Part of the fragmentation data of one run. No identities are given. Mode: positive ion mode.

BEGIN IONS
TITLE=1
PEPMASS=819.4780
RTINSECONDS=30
104.0959 49
146.9823 65
321.1439 108
335.1157 41
421.0930 46
421.2280 999
422.1956 88
422.2370 152
423.2501 41
465.9442 39
555.3061 39
621.9941 43
END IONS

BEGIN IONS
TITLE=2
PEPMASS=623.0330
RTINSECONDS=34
289.9437 63
331.9531 128
351.9603 89
393.9697 223
413.9761 125
415.9712 148
455.9840 166
457.9806 61
475.9941 215
477.9906 348
540.0059 999
541.0032 122
558.0154 352
623.0333 862
END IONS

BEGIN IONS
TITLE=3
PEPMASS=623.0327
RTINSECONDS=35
289.9402 88
331.9522 99
351.9561 62
393.9701 200
413.9755 125
415.9737 110
455.9887 168
457.9829 51
475.9933 218
477.9910 387
540.0060 999
541.0079 124
558.0164 317
623.0332 899
END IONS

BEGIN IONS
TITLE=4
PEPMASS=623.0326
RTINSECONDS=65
291.9359 65
331.9535 143
351.9560 92
393.9691 201
413.9760 135
415.9717 145
455.9851 161
457.9873 61
475.9923 212
477.9885 378
540.0060 999
541.0056 136
558.0161 334
623.0314 963
END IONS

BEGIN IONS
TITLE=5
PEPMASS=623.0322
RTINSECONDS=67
289.9420 59
331.9542 115
351.9597 102
393.9697 210
413.9776 122
415.9723 143
455.9871 174
457.9862 72
475.9930 233
477.9892 377
540.0060 999
541.0118 123
558.0135 331
623.0316 974
END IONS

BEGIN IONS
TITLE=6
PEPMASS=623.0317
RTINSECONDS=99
289.9436 71
331.9527 114
351.9564 80
393.9694 211
413.9770 131
415.9733 116
455.9870 183
457.9797 54
475.9919 228
477.9898 396
540.0063 999
541.0100 135
558.0176 333
623.0330 924
END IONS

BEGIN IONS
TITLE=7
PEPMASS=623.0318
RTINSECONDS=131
289.9424 75
331.9519 118
351.9594 99
393.9694 226
413.9744 146
415.9713 150
455.9875 197
457.9836 67
475.9925 206
477.9893 353
540.0058 999
541.0088 119
558.0175 325
623.0305 954
END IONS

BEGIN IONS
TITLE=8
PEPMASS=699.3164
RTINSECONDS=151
141.0885 33
146.9809 163
203.0389 42
221.0485 56
301.0702 54
321.1423 360
322.1466 35
421.1092 39
421.1545 85
421.2289 999
422.2330 212
423.2263 56
622.0214 42
END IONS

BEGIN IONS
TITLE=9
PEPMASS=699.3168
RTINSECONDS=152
146.9791 147
221.0167 32
221.0553 50
301.0639 87
321.0908 40
321.1412 250
421.2329 999
422.2375 223
END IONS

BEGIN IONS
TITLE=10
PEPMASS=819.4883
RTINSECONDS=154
199.0613 42
301.0793 110
321.1362 123
322.1469 53
330.1187 42
355.0630 39
421.2309 999
422.2321 200
621.9932 43
667.3107 39
END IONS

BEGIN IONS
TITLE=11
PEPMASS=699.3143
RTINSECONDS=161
146.9801 93
221.0529 85
321.1415 318
322.1463 31
421.2323 999
422.2348 217
423.2295 43
END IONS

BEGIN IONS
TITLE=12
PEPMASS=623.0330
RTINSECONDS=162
289.9404 78
331.9529 131
351.9595 76
393.9689 208
413.9763 159
415.9740 160
455.9852 191
475.9929 221
477.9892 380
478.9869 69
540.0062 999
541.0126 113
558.0162 365
623.0337 937
END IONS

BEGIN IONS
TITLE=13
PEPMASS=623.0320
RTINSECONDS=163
331.9533 122
351.9611 88
393.9692 212
413.9745 133
415.9726 155
455.9861 235
457.9825 66
475.9921 242
477.9910 434
478.9866 63
540.0057 999
541.0112 140
558.0151 340
623.0302 930
END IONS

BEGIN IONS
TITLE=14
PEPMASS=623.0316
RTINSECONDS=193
289.9395 57
331.9538 159
351.9579 99
393.9677 214
413.9782 122
415.9729 176
455.9854 163
457.9837 63
475.9940 209
477.9868 391
540.0054 994
541.0069 120
558.0173 328
623.0312 999
END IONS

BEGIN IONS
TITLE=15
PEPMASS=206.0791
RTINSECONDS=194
103.0139 38
103.0523 999
104.0533 176
131.0462 927
132.0482 79
142.0712 33
149.0140 36
END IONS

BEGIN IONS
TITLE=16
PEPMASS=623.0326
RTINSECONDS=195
287.9465 61
289.9404 87
331.9539 133
351.9574 74
393.9718 222
413.9800 159
415.9692 136
455.9856 163
475.9940 200
477.9891 387
540.0062 999
541.0042 118
558.0162 375
623.0318 937
END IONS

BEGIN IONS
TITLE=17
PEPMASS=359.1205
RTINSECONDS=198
227.1093 59
229.0956 328
230.1011 91
241.0944 100
253.0945 161
257.0894 999
258.0894 152
282.0621 85
283.1105 83
284.1164 89
285.0476 63
285.0858 228
327.0877 220
331.1012 58
END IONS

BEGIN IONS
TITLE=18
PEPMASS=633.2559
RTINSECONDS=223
227.0931 57
241.0933 73
255.1127 999
256.1144 249
257.1187 105
266.0844 45
279.1115 48
283.1036 355
301.0564 90
301.1176 632
302.1140 80
303.1355 47
323.1025 66
421.2274 69
END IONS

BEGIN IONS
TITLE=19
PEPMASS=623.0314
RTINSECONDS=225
289.9418 72
331.9545 115
351.9609 92
393.9697 240
413.9752 162
415.9736 154
455.9880 180
475.9916 263
477.9868 404
478.9825 64
540.0062 931
541.0118 117
558.0152 303
623.0333 999
END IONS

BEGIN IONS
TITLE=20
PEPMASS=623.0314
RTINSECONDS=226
289.9394 71
331.9522 138
351.9590 80
393.9688 257
413.9794 134
415.9722 163
455.9864 209
457.9817 76
475.9938 235
477.9882 431
540.0066 999
541.0120 142
558.0143 363
623.0312 921
END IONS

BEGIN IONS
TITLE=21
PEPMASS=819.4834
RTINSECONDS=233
146.9786 40
221.0593 42
301.1114 32
321.1461 146
421.2303 999
422.2248 172
END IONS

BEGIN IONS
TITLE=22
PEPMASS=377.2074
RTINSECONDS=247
135.1110 56
136.0466 67
137.0970 144
138.0636 59
149.1305 112
161.0996 78
177.1248 999
178.1281 161
182.0547 215
199.0818 454
200.0804 64
221.0480 73
269.1293 57
277.1114 57
END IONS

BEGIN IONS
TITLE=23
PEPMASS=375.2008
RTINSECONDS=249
105.0694 95
121.0991 77
137.0944 87
138.0660 166
161.1007 130
167.0127 63
177.0975 109
177.1263 999
178.0971 64
178.1245 88
182.0554 164
199.0845 537
277.1186 82
355.2743 90
END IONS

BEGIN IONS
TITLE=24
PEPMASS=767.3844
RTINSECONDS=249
221.0547 40
321.1423 170
337.1139 43
421.2318 999
422.2374 202
423.2257 46
END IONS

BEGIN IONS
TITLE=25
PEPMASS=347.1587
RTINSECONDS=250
198.0811 60
212.0943 67
213.1019 172
226.0738 305
227.0815 67
227.1200 94
229.0965 121
240.0881 188
241.0964 999
242.0987 145
255.1134 314
256.1115 40
283.1065 361
284.1096 75
END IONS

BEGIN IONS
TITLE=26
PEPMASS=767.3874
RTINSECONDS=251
146.9807 64
199.0768 32
203.0466 81
255.1081 40
321.1428 270
322.1512 34
337.1107 52
338.1231 31
355.1114 36
421.2302 999
422.1297 37
422.2333 293
423.2371 70
END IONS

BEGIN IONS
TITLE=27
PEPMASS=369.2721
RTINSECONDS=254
147.1155 77
189.1174 76
211.0989 84
227.1220 78
241.0869 107
253.1955 74
255.0845 155
255.1125 999
256.1101 112
266.0843 71
301.1128 141
311.1895 115
325.1413 69
337.1086 78
END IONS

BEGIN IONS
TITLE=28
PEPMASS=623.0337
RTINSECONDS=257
289.9404 64
331.9538 103
351.9574 73
393.9695 213
413.9767 134
415.9724 148
455.9879 184
457.9855 52
475.9927 197
477.9892 375
540.0060 984
541.0098 139
558.0159 303
623.0313 999
END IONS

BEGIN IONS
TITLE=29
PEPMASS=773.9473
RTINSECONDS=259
319.2367 41
337.2508 166
338.2556 49
462.2655 999
463.2682 290
464.2675 82
480.2760 449
481.2816 127
482.2792 40
498.2881 261
499.2906 87
516.2984 102
517.3004 34
END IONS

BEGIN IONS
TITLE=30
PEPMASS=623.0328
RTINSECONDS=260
289.9426 88
331.9535 150
351.9592 97
393.9712 245
395.9673 54
413.9752 159
415.9717 165
455.9872 218
475.9940 245
477.9904 430
540.0056 999
541.0090 132
558.0186 387
623.0320 871
END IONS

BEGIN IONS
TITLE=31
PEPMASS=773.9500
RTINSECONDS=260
337.2509 182
338.2594 34
462.2665 999
463.2701 311
464.2675 89
480.2776 491
481.2786 131
482.2762 50
498.2889 255
499.2949 75
516.2991 104
END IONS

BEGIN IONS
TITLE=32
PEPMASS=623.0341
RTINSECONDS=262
125.9903 53
289.9433 74
331.9544 137
351.9613 81
393.9674 180
413.9778 142
415.9715 146
455.9861 196
475.9955 215
477.9881 416
540.0068 999
541.0031 113
558.0164 299
623.0314 933
END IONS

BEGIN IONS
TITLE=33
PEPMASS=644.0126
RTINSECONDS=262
204.0840 91
321.1442 50
355.1274 49
462.2694 54
464.1047 68
554.2462 999
555.2515 374
556.2155 59
556.2654 50
572.1697 70
572.2524 160
574.2720 63
582.2304 66
644.0214 53
END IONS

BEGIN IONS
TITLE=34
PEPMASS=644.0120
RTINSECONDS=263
148.0277 53
159.0917 55
189.1173 53
319.2600 47
492.2222 49
530.5950 50
536.2460 56
554.1287 59
554.2441 999
555.2516 349
556.2507 148
572.2585 164
573.2448 68
644.0135 191
END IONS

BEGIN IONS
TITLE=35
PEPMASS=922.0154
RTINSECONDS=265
301.1430 19
337.2530 32
462.2751 103
463.2713 45
480.2666 21
481.2802 23
554.2437 27
560.2531 42
565.9681 20
576.2368 19
677.9677 24
696.6429 19
789.9974 23
922.0132 999
END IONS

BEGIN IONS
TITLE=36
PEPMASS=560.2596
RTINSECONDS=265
142.9347 100
151.1135 57
162.1137 55
286.1049 71
361.1355 58
367.1715 96
385.1910 57
447.0830 53
462.4057 59
506.2122 61
518.2369 57
524.2159 90
558.2028 67
560.2669 999
END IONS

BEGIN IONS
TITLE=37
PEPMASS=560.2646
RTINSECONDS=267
142.9387 49
197.0875 63
205.0505 48
229.0965 60
242.0178 76
255.1036 67
403.2062 47
421.2343 62
503.2937 49
507.2161 54
524.2432 57
554.2388 50
558.2313 51
560.2651 999
END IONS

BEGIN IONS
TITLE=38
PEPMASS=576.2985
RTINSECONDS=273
148.0034 999
171.1179 103
253.1960 196
377.2821 156
395.2704 95
414.2791 254
415.2575 406
433.2644 107
502.2568 128
502.2981 262
520.3154 147
540.2719 381
541.2688 144
558.2946 105
END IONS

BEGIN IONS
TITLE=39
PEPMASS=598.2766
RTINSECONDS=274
148.0013 123
273.1977 56
385.3162 82
403.3236 54
412.2986 84
504.2625 275
522.2867 94
523.2701 63
542.2658 95
560.3142 63
562.2548 120
563.2711 72
596.2761 80
598.2842 999
END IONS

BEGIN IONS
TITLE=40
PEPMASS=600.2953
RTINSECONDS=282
147.9890 70
271.1006 73
287.1298 120
521.2053 93
539.2238 343
543.2940 91
544.2798 81
557.2452 999
558.2458 192
559.2485 109
575.2530 306
576.2410 105
576.2676 92
600.3013 318
END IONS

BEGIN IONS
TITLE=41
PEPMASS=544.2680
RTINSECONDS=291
184.0669 25
215.1762 25
241.9912 19
253.0931 25
257.0265 18
443.3021 36
444.3172 23
461.3199 25
524.2415 33
526.2540 26
538.2505 27
539.2645 31
542.2466 19
544.2639 999
END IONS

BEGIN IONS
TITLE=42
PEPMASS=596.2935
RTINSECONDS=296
148.0022 29
526.2952 21
542.2612 20
544.3118 9
560.2825 26
562.2927 10
576.2413 10
578.1928 14
578.2838 126
579.2859 35
580.2830 14
594.2236 10
594.2727 11
596.2922 999
END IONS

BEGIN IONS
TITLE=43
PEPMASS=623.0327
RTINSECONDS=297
287.9454 62
289.9399 62
331.9533 108
351.9587 92
393.9697 206
413.9774 152
415.9706 126
455.9862 237
475.9931 220
477.9885 368
540.0071 999
541.0049 138
558.0160 373
623.0313 991
END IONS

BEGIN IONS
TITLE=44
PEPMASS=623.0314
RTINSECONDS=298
289.9393 64
331.9505 102
351.9618 88
393.9666 203
413.9771 142
415.9734 141
455.9863 216
457.9844 60
475.9935 209
477.9884 372
540.0067 999
541.0114 138
558.0157 296
623.0288 799
END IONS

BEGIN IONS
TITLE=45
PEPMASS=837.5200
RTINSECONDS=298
355.2607 207
356.2670 70
373.2722 247
374.2766 116
379.2983 131
426.3168 139
504.3129 999
505.3203 380
506.3082 112
522.3254 854
523.3255 246
524.3271 96
540.3376 167
541.3334 78
END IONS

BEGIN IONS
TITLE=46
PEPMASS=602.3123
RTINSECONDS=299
135.1063 14
148.0002 22
149.9934 18
157.1088 12
231.1741 12
548.2678 12
549.2473 25
564.2643 19
566.2953 34
596.2878 25
597.2850 18
599.3041 12
600.2917 47
602.3104 999
END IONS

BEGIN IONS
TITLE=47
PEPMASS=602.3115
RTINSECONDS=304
121.0991 36
203.0356 36
271.1035 54
287.1455 79
288.1429 53
321.1343 53
334.2551 36
395.2281 43
468.2026 35
566.2993 36
567.2934 37
600.2607 46
600.3063 44
602.3148 999
END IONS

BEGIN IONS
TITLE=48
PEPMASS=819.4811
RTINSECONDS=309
146.9824 47
203.0408 48
221.0362 40
321.1430 210
421.1075 52
421.2301 999
422.2325 320
423.2370 33
602.3226 34
END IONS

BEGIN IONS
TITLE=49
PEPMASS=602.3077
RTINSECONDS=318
148.0027 54
239.0453 55
326.7356 53
380.1562 49
384.3017 58
390.8793 50
408.0672 49
413.2530 54
421.2322 101
427.2404 116
470.2743 55
472.3397 59
547.2738 83
602.3073 999
END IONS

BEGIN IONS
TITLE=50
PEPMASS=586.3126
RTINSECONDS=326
133.1009 30
135.1091 33
148.0009 33
187.1219 41
204.9196 29
212.9377 34
216.9774 31
227.1398 29
246.1403 37
289.1340 29
344.1876 31
421.2319 37
584.3046 128
586.3141 999
END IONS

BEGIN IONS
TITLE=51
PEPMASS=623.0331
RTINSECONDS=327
289.9441 84
331.9553 119
351.9585 99
393.9709 252
413.9731 161
415.9730 128
455.9866 195
475.9968 285
477.9893 425
478.9867 78
540.0082 999
541.0023 107
558.0150 303
623.0325 953
END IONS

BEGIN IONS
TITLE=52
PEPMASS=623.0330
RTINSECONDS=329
289.9422 73
331.9562 128
351.9601 82
393.9688 198
395.9614 69
413.9781 158
415.9720 151
455.9879 208
475.9944 212
477.9908 419
540.0060 999
541.0120 108
558.0165 299
623.0319 869
END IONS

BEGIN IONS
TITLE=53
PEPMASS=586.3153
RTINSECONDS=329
95.0862 10
135.0027 10
440.1927 12
555.2742 14
556.2523 11
562.2799 11
562.3203 14
566.2893 12
567.2931 16
568.2765 21
580.2809 12
583.3000 25
584.2783 46
586.3150 999
END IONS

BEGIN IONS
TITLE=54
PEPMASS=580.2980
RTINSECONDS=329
148.0022 101
165.0739 19
421.2242 19
463.2926 21
526.2928 27
544.2784 165
545.2972 43
562.1907 22
562.2919 193
563.2956 86
564.2839 40
578.2346 23
578.2797 33
580.2971 999
END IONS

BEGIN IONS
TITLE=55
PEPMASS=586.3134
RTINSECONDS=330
185.1745 19
186.0006 20
355.1231 18
393.2911 19
421.2304 22
422.2265 19
534.2590 20
550.2988 36
555.2429 18
558.0192 25
568.2966 59
583.2840 20
584.2953 86
586.3138 999
END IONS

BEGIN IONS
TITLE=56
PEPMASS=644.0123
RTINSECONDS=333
147.9941 117
247.1102 100
421.2349 161
573.2643 114
580.2415 84
580.2847 149
581.3105 70
582.3043 93
584.2678 71
586.3107 999
587.3209 224
588.2585 74
588.3172 98
600.2259 66
END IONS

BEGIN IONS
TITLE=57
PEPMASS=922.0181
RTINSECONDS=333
135.0032 67
204.0835 33
421.2257 42
472.3300 27
529.1122 24
580.3043 41
586.2748 69
586.3180 138
588.3096 25
638.2587 25
639.2545 27
677.9791 33
719.3391 23
922.0134 999
END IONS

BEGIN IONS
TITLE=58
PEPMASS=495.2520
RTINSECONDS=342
184.0726 337
240.0942 240
275.1076 165
347.1371 890
348.1347 210
361.1516 247
389.1443 362
390.1342 173
403.2012 739
404.2046 287
407.1607 401
445.2131 999
446.2010 256
463.2163 313
END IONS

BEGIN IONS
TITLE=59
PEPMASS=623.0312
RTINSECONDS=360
289.9429 100
331.9527 130
351.9555 92
393.9667 222
413.9758 177
415.9709 128
455.9881 260
457.9804 91
475.9945 228
477.9899 368
540.0056 999
541.0107 92
558.0190 337
623.0338 877
END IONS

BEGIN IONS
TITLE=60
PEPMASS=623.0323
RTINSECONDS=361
289.9426 84
331.9519 141
333.9478 90
393.9673 227
413.9744 171
415.9719 139
455.9852 233
457.9862 79
475.9941 265
477.9847 459
540.0054 999
541.0057 130
558.0154 346
623.0306 990
END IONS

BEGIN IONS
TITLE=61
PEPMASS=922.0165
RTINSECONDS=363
114.0541 41
146.9783 79
151.0091 38
318.0662 33
325.0039 54
365.0829 33
421.2267 104
422.2286 43
526.3387 36
566.9604 38
605.5461 35
622.4898 60
804.5440 55
922.0104 999
END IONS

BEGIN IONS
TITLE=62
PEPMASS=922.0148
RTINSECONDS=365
134.9927 33
187.1540 30
321.1516 29
381.8931 31
421.2013 92
421.2420 62
422.2254 50
489.2430 32
746.5049 31
789.9976 38
804.5580 60
919.0500 30
920.4835 32
922.0149 999
END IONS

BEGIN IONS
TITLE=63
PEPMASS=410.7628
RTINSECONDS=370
124.9980 228
181.0275 81
184.0707 139
313.1995 127
319.1906 153
331.2046 197
337.2050 229
339.2191 112
341.1748 101
343.1171 107
343.1938 999
344.1996 148
361.2039 703
362.2067 135
END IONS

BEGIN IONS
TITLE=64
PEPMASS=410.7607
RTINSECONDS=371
124.9970 142
145.0943 74
162.9990 94
163.0172 283
184.0675 177
216.9803 78
224.0980 67
331.2007 76
337.2084 210
339.2165 81
343.1930 999
344.1967 405
361.2000 443
362.2080 126
END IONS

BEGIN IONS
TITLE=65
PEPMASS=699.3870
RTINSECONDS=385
146.9820 77
184.0647 89
221.0540 86
321.1429 244
322.1477 37
421.2318 999
422.2379 169
END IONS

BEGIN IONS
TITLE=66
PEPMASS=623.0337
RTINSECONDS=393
291.9412 75
331.9540 130
351.9590 109
393.9710 282
395.9671 87
413.9747 173
415.9743 153
455.9885 238
475.9929 233
477.9898 418
540.0059 999
541.0064 143
558.0123 301
623.0321 894
END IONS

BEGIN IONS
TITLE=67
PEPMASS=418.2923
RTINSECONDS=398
124.9941 44
141.0875 60
146.9802 490
149.0931 83
163.0121 48
164.9935 42
196.9810 43
203.0413 142
221.0535 556
321.1415 980
337.2141 999
338.1801 66
338.2171 183
359.1503 47
END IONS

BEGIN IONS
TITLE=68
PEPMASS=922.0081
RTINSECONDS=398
134.9994 105
146.9791 237
184.0747 82
301.1419 222
311.9904 73
325.0119 88
421.2275 66
613.4711 80
621.4800 250
745.4761 104
804.5536 256
805.5550 175
810.5804 68
922.0189 999
END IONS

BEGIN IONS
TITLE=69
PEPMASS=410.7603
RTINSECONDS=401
125.0012 84
163.0141 91
184.0734 117
260.1571 49
311.2402 39
337.2034 235
339.2118 107
341.2243 45
343.1939 999
344.2000 145
361.1447 61
361.2051 386
362.2037 76
409.2268 57
END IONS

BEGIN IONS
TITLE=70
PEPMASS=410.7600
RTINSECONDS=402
124.9961 78
163.0166 196
181.0216 86
184.0737 243
301.1410 60
331.2141 84
337.1979 142
339.2013 93
343.1903 999
344.1936 325
361.2021 455
362.1948 135
384.2124 50
409.2309 179
END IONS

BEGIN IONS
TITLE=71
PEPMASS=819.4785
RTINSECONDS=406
146.9809 69
184.0720 305
321.1417 147
421.1208 38
421.2316 999
422.2352 209
423.2340 43
END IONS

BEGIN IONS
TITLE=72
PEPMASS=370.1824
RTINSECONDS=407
136.0195 47
148.0856 73
149.0932 101
152.0137 36
219.1718 999
220.1754 130
END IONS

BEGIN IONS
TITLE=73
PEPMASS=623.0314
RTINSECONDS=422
269.9399 73
289.9327 60
331.9538 86
333.9455 56
393.9693 237
413.9778 176
415.9670 174
455.9902 181
475.9920 245
477.9886 436
540.0027 999
541.0100 88
558.0176 281
623.0289 846
END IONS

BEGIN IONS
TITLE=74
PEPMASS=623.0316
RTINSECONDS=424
287.9522 84
331.9520 156
351.9468 71
353.9555 85
393.9713 246
413.9792 161
415.9671 141
455.9854 138
475.9864 206
477.9875 444
540.0066 890
541.0037 125
558.0120 280
623.0316 999
END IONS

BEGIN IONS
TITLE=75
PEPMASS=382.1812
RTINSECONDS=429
105.0679 67
133.1003 129
136.0214 62
146.0699 53
147.0784 56
147.1171 59
160.0892 59
161.0940 999
162.0981 134
175.1106 329
176.1100 71
231.1726 394
232.1733 75
233.1871 280
END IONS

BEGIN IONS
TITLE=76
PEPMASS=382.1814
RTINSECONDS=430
105.0696 49
107.0857 46
121.0620 70
133.0581 45
133.0992 68
136.0204 65
147.0749 51
161.0937 521
162.1001 129
163.1063 83
175.1096 195
231.1724 169
233.1885 999
234.1912 105
END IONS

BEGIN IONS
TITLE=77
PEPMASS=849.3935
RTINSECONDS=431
146.9782 94
184.0680 151
185.0731 70
404.1662 999
405.1686 260
406.1615 111
421.1979 64
421.2294 128
436.1849 947
437.1283 61
437.1872 274
438.1933 77
452.1962 90
745.5073 60
END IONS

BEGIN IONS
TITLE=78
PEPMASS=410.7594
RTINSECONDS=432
161.0905 339
162.1015 96
163.0147 90
175.1048 167
181.0231 95
184.0690 113
231.1742 691
337.1755 123
337.2074 98
339.2080 121
343.1922 999
344.1939 312
361.2027 346
382.1743 347
END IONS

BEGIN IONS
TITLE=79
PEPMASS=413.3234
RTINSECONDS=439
159.1034 41
163.0143 135
175.1533 40
184.0712 48
215.1778 60
337.2035 66
339.2078 66
340.2244 37
341.2276 45
343.1961 139
344.1847 39
361.1943 91
362.1791 44
413.3214 999
END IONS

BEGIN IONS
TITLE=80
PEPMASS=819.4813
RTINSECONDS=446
146.9800 140
184.0719 714
185.0762 103
321.1411 182
322.1458 39
421.2308 999
422.2358 201
423.2362 50
621.4641 36
647.4990 40
END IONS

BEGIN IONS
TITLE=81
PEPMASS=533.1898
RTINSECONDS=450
161.0946 703
162.0986 90
164.0153 34
175.1098 295
176.1141 33
231.1727 999
232.1754 171
382.1815 370
383.1830 112
END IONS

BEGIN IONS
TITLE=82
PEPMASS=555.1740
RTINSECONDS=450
404.1628 999
405.1649 249
406.1554 57
555.1711 524
END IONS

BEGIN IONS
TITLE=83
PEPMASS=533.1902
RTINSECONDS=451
133.1001 36
147.1143 30
161.0947 674
162.0964 85
175.1109 302
176.1140 45
231.1725 999
232.1767 170
382.1822 274
383.1877 73
END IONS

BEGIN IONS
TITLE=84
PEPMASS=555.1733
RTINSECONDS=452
404.1000 104
404.1637 999
405.1688 299
406.1642 70
555.1747 383
END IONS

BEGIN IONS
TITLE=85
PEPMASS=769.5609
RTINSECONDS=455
146.9796 71
184.0711 999
185.0749 51
597.4876 49
721.4727 55
722.4798 39
758.5687 102
759.5696 57
END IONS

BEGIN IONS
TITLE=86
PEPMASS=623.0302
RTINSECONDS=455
289.9473 81
331.9521 132
351.9607 97
393.9670 208
413.9698 142
415.9703 174
455.9684 132
475.9937 247
477.9843 306
478.9945 124
540.0065 834
541.0128 108
558.0194 488
623.0310 999
END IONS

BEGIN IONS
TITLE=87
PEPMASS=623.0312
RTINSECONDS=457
331.9519 204
333.9578 104
351.9537 138
393.9709 212
413.9797 205
415.9706 148
455.9821 333
475.9905 218
477.9868 497
478.9869 94
540.0062 960
541.0071 148
558.0228 344
623.0311 999
END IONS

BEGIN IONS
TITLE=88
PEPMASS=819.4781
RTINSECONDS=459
146.9787 125
184.0718 714
185.0741 92
221.0554 30
321.1406 146
322.1474 41
421.2302 999
422.2365 203
423.2420 31
END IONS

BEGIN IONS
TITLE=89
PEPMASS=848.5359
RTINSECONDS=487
146.9799 999
184.0705 305
575.5020 272
576.5054 143
597.4850 660
598.4725 182
721.4768 539
722.4823 211
723.4863 124
780.4478 120
780.5446 991
781.5543 509
782.5580 261
783.5646 129
END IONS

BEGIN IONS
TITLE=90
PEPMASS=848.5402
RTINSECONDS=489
146.9804 809
184.0712 289
575.5022 194
576.4861 106
597.4857 609
598.4849 279
599.4681 107
721.4726 610
722.4745 292
780.5489 999
781.5101 185
781.5582 306
782.5161 101
782.5569 167
END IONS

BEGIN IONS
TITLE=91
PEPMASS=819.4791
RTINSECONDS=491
146.9812 115
184.0716 558
185.0726 67
321.1378 121
421.2309 999
422.2364 219
635.4979 34
END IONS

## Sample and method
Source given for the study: animalia
MS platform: maXis
Preparation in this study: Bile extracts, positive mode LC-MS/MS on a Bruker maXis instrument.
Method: positive mode LC-MS/MS, maXis
Material: bile
Study: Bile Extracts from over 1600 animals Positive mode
